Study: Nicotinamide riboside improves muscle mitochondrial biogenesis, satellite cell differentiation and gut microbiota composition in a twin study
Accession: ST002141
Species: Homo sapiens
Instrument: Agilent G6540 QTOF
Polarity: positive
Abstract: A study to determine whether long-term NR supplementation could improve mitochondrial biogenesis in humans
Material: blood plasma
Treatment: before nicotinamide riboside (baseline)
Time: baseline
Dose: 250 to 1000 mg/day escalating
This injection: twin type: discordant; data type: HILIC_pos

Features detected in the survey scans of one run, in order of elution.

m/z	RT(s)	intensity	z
538.349	114	8.7e2	1
378.322	114	8.6e2	-
282.279	114	7.1e2	-
516.245	114	6.7e2	-
266.225	114	6.6e2	-
522.255	114	3.8e2	-
243.135	114	1.8e3	-
100.050	114	1.1e3	-
143.154	114	9.0e2	-
195.148	114	6.8e2	-
153.139	114	5.1e2	-
208.133	114	4.5e2	-
675.675	114	4.3e2	-
199.083	115	1.8e3	1
453.398	115	1.1e3	-
181.072	115	8.9e2	-
239.151	115	8.4e2	-
139.051	115	7.7e2	-
145.985	115	7.6e2	-
242.221	115	5.9e2	-
384.347	115	1.4e3	-
665.460	115	4.0e2	-
476.276	116	1.2e3	-
226.183	116	9.4e2	-
429.339	116	4.6e2	-
708.491	116	3.8e2	-
626.300	117	1.4e3	1
530.321	117	1.1e3	-
262.253	117	5.9e2	-
301.118	117	5.1e2	-
238.192	117	4.7e2	-
214.181	117	4.2e2	-
192.105	117	1.1e3	-
199.128	117	9.0e2	-
285.298	117	7.5e2	-
688.517	117	6.4e2	-
541.449	117	6.1e2	-
364.141	117	4.0e2	-
229.196	118	7.4e2	-
155.118	118	6.9e2	-
536.333	118	4.4e2	-
175.080	118	4.1e2	-
313.155	118	8.8e2	-
1051.577	118	7.4e2	-
213.196	118	5.8e2	-
372.344	118	5.4e2	-
319.282	118	4.9e2	-
133.075	118	4.8e2	-
206.118	119	1.2e3	-
157.133	119	9.6e2	-
193.143	119	6.8e2	-
710.204	119	5.6e2	-
570.254	119	4.3e2	-
216.196	119	3.9e2	-
340.347	119	3.8e2	-
256.119	120	8.6e2	-
564.247	120	7.8e2	-
181.133	120	7.1e2	-
386.122	120	4.3e2	-
346.132	120	4.0e2	-
1027.576	120	1.4e3	1
184.075	120	5.0e2	-
198.156	120	4.4e2	-
169.132	120	4.3e2	-
380.337	121	1.9e3	-
1003.577	121	1.7e3	1
540.248	121	1.4e3	-
546.256	121	9.8e2	-
1025.561	121	7.3e2	-
232.153	121	5.6e2	-
591.181	121	5.2e2	-
170.129	121	4.5e2	-
601.265	122	1.2e3	1
174.125	122	1.0e3	-
565.566	122	7.3e2	-
382.380	122	7.0e2	-
316.320	122	7.0e2	-
359.121	122	6.7e2	-
525.376	122	6.4e2	-
535.317	122	5.9e2	-
708.497	122	4.9e2	-
506.324	122	4.5e2	-
601.212	122	4.3e2	-
276.146	122	4.2e2	-
472.373	122	3.7e2	-
195.186	122	6.2e2	-
356.078	122	4.2e2	-
212.141	123	8.0e2	-
364.307	123	5.1e2	-
256.176	123	4.9e2	-
422.345	123	3.8e2	-
534.316	123	1.5e3	-
288.183	123	4.3e2	-
334.137	123	4.0e2	-
308.295	124	1.8e3	-
983.607	124	1.3e3	1
259.104	124	1.1e3	-
336.316	124	9.5e2	-
203.064	124	6.3e2	-
180.103	124	4.9e2	-
123.054	124	4.3e2	-
306.278	124	4.2e2	-
347.317	124	4.2e2	-
481.750	124	4.0e2	-
708.505	124	3.8e2	-
283.174	125	7.3e2	-
257.222	125	6.5e2	-
523.357	125	6.2e2	-
462.308	125	5.3e2	-
173.130	125	4.3e2	-
111.091	125	4.2e2	-
156.112	125	3.8e2	-
981.593	125	1.8e3	1
112.050	125	1.5e3	-
518.264	125	1.5e3	1
961.623	125	1.4e3	-
301.140	125	1.1e3	-
289.294	125	5.8e2	-
569.195	125	5.1e2	-
200.164	125	4.0e2	-
130.049	126	1.8e3	-
551.212	126	1.6e3	-
378.325	126	1.0e3	-
248.094	126	1.0e3	-
148.042	126	1.0e3	-
378.176	126	7.5e2	-
339.289	126	7.2e2	-
142.122	126	4.3e2	-
659.512	126	4.2e2	-
340.286	126	3.9e2	-
125.107	126	2.3e3	-
600.467	126	1.1e3	-
522.262	126	7.1e2	-
579.226	126	5.0e2	-
786.600	126	4.5e2	-
145.076	126	3.9e2	-
339.345	127	1.9e3	-
126.066	127	8.6e2	-
761.583	127	5.3e2	-
980.579	127	5.1e2	-
266.224	128	8.2e2	-
289.293	128	6.3e2	-
656.308	128	6.0e2	-
468.306	128	5.0e2	-
195.123	129	1.7e3	-
298.115	129	1.7e3	-
483.408	129	1.4e3	-
409.371	129	7.8e2	-
525.370	129	4.3e2	-
337.274	129	1.1e3	-
567.180	129	7.8e2	-
999.540	129	7.6e2	-
460.280	129	6.2e2	-
538.231	129	5.3e2	-
146.117	129	4.5e2	-
1009.493	129	4.3e2	-
516.247	130	2.2e3	1
697.338	130	1.9e3	1
522.256	130	1.5e3	1
357.686	130	1.2e3	-
577.207	130	7.6e2	-
266.220	130	6.9e2	-
568.187	130	5.9e2	-
113.070	130	4.2e2	-
59.060	130	4.0e2	-
309.298	130	3.8e2	-
663.454	131	2.2e3	-
226.178	131	8.1e2	-
175.071	131	6.4e2	-
760.579	131	5.9e2	-
234.222	131	5.7e2	-
396.356	131	5.5e2	-
251.185	131	4.2e2	-
144.102	131	2.2e3	-
245.187	131	2.1e3	-
931.578	131	1.3e3	1
521.341	131	1.1e3	-
953.561	131	5.9e2	1
256.177	131	4.4e2	-
364.307	131	4.3e2	-
279.162	131	4.2e2	-
312.326	132	1.1e3	-
334.137	132	9.3e2	-
224.127	132	8.7e2	-
351.330	132	7.7e2	-
680.510	132	4.2e2	-
347.314	132	4.0e2	-
90.935	132	3.9e2	-
436.282	133	5.1e2	-
107.070	133	4.5e2	-
154.098	133	7.4e2	-
318.182	133	6.9e2	-
907.580	133	6.9e2	-
492.248	133	6.1e2	-
223.216	133	4.0e2	-
153.138	133	3.9e2	-
498.259	134	2.0e3	1
664.457	134	1.3e3	-
227.170	134	8.5e2	-
224.130	134	4.7e2	-
